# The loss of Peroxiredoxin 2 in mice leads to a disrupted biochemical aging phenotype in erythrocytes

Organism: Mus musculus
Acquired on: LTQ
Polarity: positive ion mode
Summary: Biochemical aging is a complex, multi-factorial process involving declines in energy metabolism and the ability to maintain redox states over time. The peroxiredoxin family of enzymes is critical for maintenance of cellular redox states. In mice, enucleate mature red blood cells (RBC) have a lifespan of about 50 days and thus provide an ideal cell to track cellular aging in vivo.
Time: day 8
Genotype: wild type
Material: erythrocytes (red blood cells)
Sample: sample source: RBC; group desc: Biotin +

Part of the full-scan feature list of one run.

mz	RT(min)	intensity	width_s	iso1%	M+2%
393.2	6.45	1.2e4	7	-	-
418.2	6.45	7.7e3	8	-	-
363.2	6.46	1.1e4	6	-	-
453.6	6.46	8.3e3	4	-	-
388.3	6.46	7.9e3	4	-	-
375.3	6.46	2.5e4	15	-	-
137.2	6.47	3.3e4	27	-	-
482.8	6.47	1.3e4	20	-	-
369.3	6.48	5.5e4	18	-	-
116.2	6.48	1.9e4	25	-	-
352.2	6.48	7.8e3	6	-	-
405.5	6.48	7.7e3	7	-	-
410.8	6.48	2.8e4	2	-	-
406.6	6.48	7.6e3	5	-	-
259.9	6.49	3.0e4	17	-	-
805.1	6.49	2.4e4	8	-	-
540.2	6.49	9.5e3	3	-	-
363.8	6.50	8.2e3	3	-	-
400.7	6.50	6.9e3	4	-	-
145.1	6.52	2.7e4	28	-	-
409.9	6.52	2.1e4	4	-	-
336.2	6.53	1.7e4	3	-	-
261.0	6.54	1.1e4	8	-	-
353.1	6.54	6.8e3	8	-	-
363.2	6.55	7.7e3	2	-	-
153.1	6.57	4.2e4	29	-	-
133.1	6.57	1.9e4	36	-	-
122.3	6.57	1.3e4	3	-	-
127.2	6.57	4.3e4	23	-	-
131.2	6.57	2.3e4	25	-	-
125.2	6.57	2.3e4	3	-	-
109.2	6.57	2.1e4	2	-	-
132.2	6.57	1.7e4	25	-	-
520.0	6.57	8.3e3	2	23	-
106.2	6.57	7.6e3	21	-	-
411.0	6.62	1.9e4	4	-	-
806.0	6.62	8.1e3	4	-	-
411.7	6.66	1.9e4	3	-	-
337.0	6.67	9.4e3	3	-	-
368.4	6.68	7.3e3	3	-	-
126.1	6.69	6.7e4	2	-	-
109.2	6.71	1.2e4	3	-	-
411.2	6.74	1.5e4	6	-	-
109.2	6.77	1.1e4	2	-	-
411.1	6.83	1.5e4	17	-	-
411.8	6.86	9.5e3	15	-	-
329.2	6.87	7.7e3	7	-	-
394.4	6.96	4.1e4	11	-	-
126.2	7.03	2.1e4	3	-	-
145.1	7.04	6.2e4	2	-	-
115.2	7.04	4.8e4	2	-	-
130.1	7.04	4.8e4	2	-	-
127.1	7.04	4.6e4	2	-	-
103.1	7.04	4.5e4	2	-	-
104.1	7.04	4.0e4	2	-	-
143.1	7.04	3.9e4	2	-	-
146.2	7.04	3.8e4	2	-	-
113.1	7.04	3.5e4	2	-	-
144.2	7.04	3.4e4	2	-	-
159.1	7.04	2.9e4	3	-	-
132.1	7.04	2.8e4	2	-	-
101.2	7.04	2.7e4	2	-	-
141.2	7.04	2.4e4	2	-	-
117.1	7.04	2.4e4	2	-	-
116.2	7.04	2.3e4	2	-	-
128.2	7.04	2.3e4	2	-	-
120.1	7.04	1.9e4	2	-	-
140.1	7.04	1.6e4	2	-	-
156.2	7.04	1.4e4	4	-	-
110.2	7.04	1.3e4	2	-	-
142.2	7.04	1.3e4	2	-	-
111.1	7.04	1.3e4	2	-	-
106.2	7.04	1.2e4	4	-	-
160.1	7.04	1.2e4	5	-	-
112.2	7.04	1.2e4	2	-	-
336.4	7.04	8.3e3	2	-	-
122.2	7.04	8.2e3	3	-	-
263.1	7.04	7.4e3	2	-	-
220.1	7.04	6.8e3	3	-	-
330.1	7.07	9.0e3	2	-	-
411.5	7.13	1.0e4	14	-	-
121.1	7.15	4.7e4	4	-	-
103.1	7.15	3.4e4	3	-	-
104.2	7.15	2.8e4	3	-	-
146.1	7.15	2.6e4	3	-	-
138.2	7.15	2.4e4	3	-	-
120.2	7.15	2.0e4	3	-	-
128.2	7.15	1.6e4	3	-	-
106.1	7.15	1.4e4	2	-	-
370.4	7.20	7.7e3	4	-	-
148.1	7.26	6.6e4	2	-	-
329.6	7.28	8.5e3	2	-	-
130.1	7.32	2.3e4	2	-	-
142.2	7.32	8.6e3	2	-	-
111.2	7.32	7.4e3	2	-	-
394.4	7.39	3.8e4	3	-	-
103.2	7.45	2.2e4	2	-	-
146.1	7.45	1.9e4	2	-	-
104.2	7.45	1.7e4	2	-	-
116.2	7.45	1.5e4	2	-	-
